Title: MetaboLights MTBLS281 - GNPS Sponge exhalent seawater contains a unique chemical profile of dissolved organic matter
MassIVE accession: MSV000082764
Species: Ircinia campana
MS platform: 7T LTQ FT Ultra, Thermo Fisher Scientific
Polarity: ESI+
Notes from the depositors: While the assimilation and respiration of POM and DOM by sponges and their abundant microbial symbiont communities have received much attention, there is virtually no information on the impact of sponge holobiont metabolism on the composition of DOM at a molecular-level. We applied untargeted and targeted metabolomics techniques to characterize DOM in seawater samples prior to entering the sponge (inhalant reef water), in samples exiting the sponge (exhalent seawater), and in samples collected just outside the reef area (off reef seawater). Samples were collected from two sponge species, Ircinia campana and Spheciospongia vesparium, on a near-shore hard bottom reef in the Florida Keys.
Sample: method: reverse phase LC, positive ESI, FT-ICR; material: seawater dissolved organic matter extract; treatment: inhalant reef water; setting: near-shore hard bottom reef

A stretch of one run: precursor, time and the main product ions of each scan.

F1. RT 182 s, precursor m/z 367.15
<peaks>
349.087	100
247.047	31
350.075	30
348.141	16
229.068	15
323.089	15
331.050	13
322.157	11
321.064	11
271.150	7
305.067	6
294.285	5
313.250	5
306.173	4
307.083	4
332.170	4
308.237	4
230.017	3
324.105	3
143.999	3
339.274	3
254.071	3
</peaks>

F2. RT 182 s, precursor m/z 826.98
<peaks>
809.204	100
808.169	77
692.229	33
738.330	28
725.085	28
790.694	27
783.264	24
763.080	20
781.037	19
673.196	18
786.411	18
782.327	18
574.153	17
389.168	16
736.979	16
634.618	15
767.059	14
524.134	14
428.098	13
433.899	13
360.179	13
578.748	13
712.136	13
720.477	12
451.200	12
571.706	12
666.347	11
524.799	11
765.211	11
680.419	10
417.257	9
638.096	9
335.316	9
554.387	9
592.103	9
622.099	8
</peaks>

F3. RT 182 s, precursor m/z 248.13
<peaks>
230.057	100
231.056	24
202.049	20
204.191	18
220.017	17
211.827	13
188.074	13
206.048	12
189.080	6
205.167	6
186.111	6
146.033	6
229.020	5
216.075	4
162.112	4
159.982	4
202.981	4
213.056	4
225.761	4
173.887	3
232.119	3
191.991	3
</peaks>

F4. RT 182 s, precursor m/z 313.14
<peaks>
295.130	100
296.040	21
267.063	16
269.142	14
253.053	10
254.065	8
276.997	6
250.980	6
268.066	5
285.044	5
252.129	4
249.171	4
225.041	4
</peaks>

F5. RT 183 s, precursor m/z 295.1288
<peaks>
277.085	100
278.069	20
251.095	19
249.165	11
276.061	10
250.066	6
235.097	5
233.161	5
259.055	5
260.143	4
234.087	4
207.130	4
</peaks>

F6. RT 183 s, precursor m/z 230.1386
<peaks>
212.072	100
104.011	14
170.002	10
184.044	9
213.000	6
194.099	5
202.204	5
188.108	4
83.963	3
186.115	3
</peaks>

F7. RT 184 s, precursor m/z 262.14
<peaks>
244.094	100
245.038	35
216.000	30
148.003	26
218.089	21
200.108	14
234.077	14
220.023	12
202.144	11
226.022	11
219.086	11
175.973	8
190.019	8
192.025	7
147.025	7
198.054	7
146.112	7
217.100	6
172.015	6
203.075	5
253.296	5
204.121	5
163.805	5
158.055	5
174.114	4
120.132	4
227.094	4
178.107	4
201.119	4
247.151	3
186.115	3
138.048	3
243.200	3
184.238	3
188.095	3
233.171	3
</peaks>

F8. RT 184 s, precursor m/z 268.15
<peaks>
250.078	100
208.119	42
222.080	23
224.059	14
251.145	12
206.171	11
232.080	8
182.071	7
240.175	6
194.140	6
209.061	5
223.181	4
226.072	4
168.037	4
204.151	4
210.031	4
123.968	4
235.967	3
</peaks>

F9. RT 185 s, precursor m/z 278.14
<peaks>
260.118	100
232.097	15
234.198	14
261.051	12
242.120	8
250.044	7
218.057	4
216.165	4
233.119	4
236.102	4
174.065	3
204.100	3
220.067	3
95.941	3
</peaks>

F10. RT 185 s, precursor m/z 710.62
<peaks>
692.155	100
693.005	68
674.074	24
666.098	21
694.495	15
649.321	12
618.198	10
675.314	10
544.782	9
676.223	9
648.215	9
650.094	9
670.089	8
667.205	8
701.239	8
592.201	7
647.082	7
506.056	6
473.386	6
434.219	6
621.066	6
566.929	5
431.004	5
519.438	5
534.032	5
448.305	5
549.942	5
691.400	5
609.170	5
641.674	5
683.473	5
665.071	4
578.969	4
603.794	4
670.698	4
318.170	4
</peaks>

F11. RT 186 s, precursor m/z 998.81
<peaks>
980.107	100
561.821	82
679.063	76
954.237	71
647.154	51
470.231	45
489.565	41
926.680	41
587.055	39
976.347	37
962.887	36
918.000	31
458.181	31
768.317	31
977.844	30
544.718	30
776.424	27
557.869	27
675.813	26
807.157	25
488.373	21
980.611	19
519.329	19
505.200	19
754.200	18
317.125	18
670.216	17
523.859	17
562.360	16
423.036	15
419.880	15
640.788	14
772.466	13
763.220	13
644.108	13
817.876	12
</peaks>

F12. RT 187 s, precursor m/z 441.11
<peaks>
423.126	100
422.159	34
424.176	24
397.202	19
405.155	13
396.065	13
395.115	6
381.163	5
379.026	5
380.248	5
378.295	5
406.173	4
366.279	4
398.253	4
411.793	4
352.027	3
382.264	3
</peaks>

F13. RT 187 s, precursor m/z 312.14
<peaks>
294.044	100
295.121	18
266.054	16
276.120	13
268.143	12
252.120	9
250.092	8
284.105	7
267.023	7
153.983	5
248.053	4
238.238	4
253.145	4
</peaks>

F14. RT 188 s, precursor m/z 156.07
<peaks>
137.972	100
113.943	98
109.895	33
128.006	24
139.016	18
123.971	15
96.025	14
111.997	13
97.969	12
113.082	8
83.951	7
97.034	6
99.857	6
111.033	4
128.987	4
114.963	4
73.891	3
</peaks>

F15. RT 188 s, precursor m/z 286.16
<peaks>
268.095	100
226.124	83
212.067	42
269.065	27
240.097	16
250.076	13
242.164	9
226.957	7
224.082	6
241.007	6
222.065	5
243.121	5
267.194	5
258.020	5
186.130	4
251.154	4
225.116	4
195.987	3
244.163	3
232.061	3
214.179	3
</peaks>

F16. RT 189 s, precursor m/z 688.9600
<peaks>
671.011	100
670.187	64
644.113	32
645.209	30
672.082	16
651.915	14
559.210	13
627.106	11
442.362	10
625.928	9
608.354	8
652.640	8
653.209	7
401.724	7
480.023	6
587.240	6
624.335	6
586.236	6
673.730	6
492.519	6
625.165	6
634.214	6
634.869	5
648.481	5
661.764	5
512.150	5
573.865	5
391.250	4
486.258	4
436.457	4
557.612	4
654.283	4
581.285	4
656.125	4
503.559	4
333.238	4
</peaks>

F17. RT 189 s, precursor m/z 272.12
<peaks>
254.051	100
226.060	67
255.044	15
236.059	11
212.141	10
228.158	9
230.002	8
198.060	7
208.097	6
170.071	5
227.118	5
244.077	5
210.187	4
214.042	3
168.010	3
225.179	3
213.060	3
229.003	3
</peaks>

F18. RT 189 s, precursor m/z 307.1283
<peaks>
289.050	100
307.126	48
290.130	25
263.065	21
288.115	21
245.082	13
261.120	11
178.082	10
271.148	9
262.129	8
247.102	7
279.056	6
244.118	6
272.002	4
264.199	4
260.125	4
246.104	4
216.167	3
219.202	3
</peaks>

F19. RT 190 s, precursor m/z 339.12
<peaks>
321.058	100
322.127	21
293.099	13
303.103	12
295.108	11
277.109	7
294.085	7
279.135	6
304.123	5
320.174	3
280.066	3
</peaks>

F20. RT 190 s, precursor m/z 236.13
<peaks>
217.999	100
219.016	15
190.081	14
192.085	14
176.022	12
208.142	9
194.011	6
200.139	6
162.010	6
164.102	5
191.052	5
178.154	5
179.944	4
178.977	4
221.054	4
177.050	4
193.085	3
</peaks>

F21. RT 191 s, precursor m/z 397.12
<peaks>
379.132	100
380.103	18
353.159	14
351.177	11
361.058	9
335.147	5
336.994	4
369.071	3
336.202	3
</peaks>

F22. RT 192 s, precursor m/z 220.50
<peaks>
202.991	100
202.038	55
175.018	15
177.038	14
192.127	13
203.985	13
178.010	12
174.001	11
191.032	9
193.107	7
176.107	7
160.035	7
206.035	6
179.114	6
160.940	6
188.122	6
210.852	5
162.962	4
121.983	4
163.940	4
146.007	3
</peaks>

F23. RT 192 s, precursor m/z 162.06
<peaks>
119.891	100
118.926	35
144.052	14
153.099	6
147.044	6
126.086	5
145.074	4
81.045	4
136.837	4
116.036	3
</peaks>

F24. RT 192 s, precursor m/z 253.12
<peaks>
235.092	100
234.193	30
236.027	23
207.047	16
209.062	12
225.202	10
206.118	8
217.144	8
208.193	7
193.005	7
194.116	6
191.100	5
197.183	5
190.108	5
192.086	4
163.203	4
165.070	3
194.943	3
211.130	3
</peaks>

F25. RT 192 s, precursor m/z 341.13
<peaks>
323.115	100
324.048	14
304.995	13
295.031	11
297.190	10
322.112	7
279.068	6
296.186	5
281.120	4
313.196	3
277.149	3
306.148	3
280.134	3
</peaks>

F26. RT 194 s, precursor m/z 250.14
<peaks>
232.113	100
201.036	15
168.966	14
233.097	8
206.057	6
204.030	5
190.003	5
222.104	4
230.106	4
231.109	3
</peaks>

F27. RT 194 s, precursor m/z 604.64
<peaks>
586.068	100
587.130	89
569.016	26
559.072	16
560.110	12
568.121	11
588.311	11
542.073	10
561.326	9
558.228	6
543.258	5
541.195	4
402.328	4
569.916	4
457.204	4
524.179	3
550.991	3
458.195	3
546.222	3
529.328	3
394.085	3
595.503	3
</peaks>

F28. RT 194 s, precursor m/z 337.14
<peaks>
319.099	100
320.106	19
293.148	13
318.194	12
301.171	9
291.184	9
275.167	9
292.116	6
208.004	6
276.094	5
277.143	5
278.207	4
263.182	4
294.200	3
248.197	3
247.093	3
</peaks>

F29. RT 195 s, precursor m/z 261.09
<peaks>
243.968	100
171.931	66
243.020	58
215.047	26
242.069	18
218.991	15
216.000	10
216.993	8
233.012	7
218.039	5
214.011	5
225.094	4
201.108	4
202.983	4
202.126	3
</peaks>

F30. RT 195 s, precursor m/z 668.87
<peaks>
651.118	100
650.065	94
624.079	34
625.074	31
614.667	19
652.131	19
633.163	18
632.049	15
606.303	13
607.381	11
449.250	10
610.169	9
641.929	8
588.429	6
589.139	6
568.565	6
485.295	6
536.295	6
571.155	6
519.539	5
509.087	5
622.120	5
513.722	5
496.229	5
623.135	5
476.490	5
593.367	5
564.275	5
570.244	4
578.002	4
569.249	4
594.458	4
439.229	4
455.029	4
355.275	4
536.897	4
</peaks>
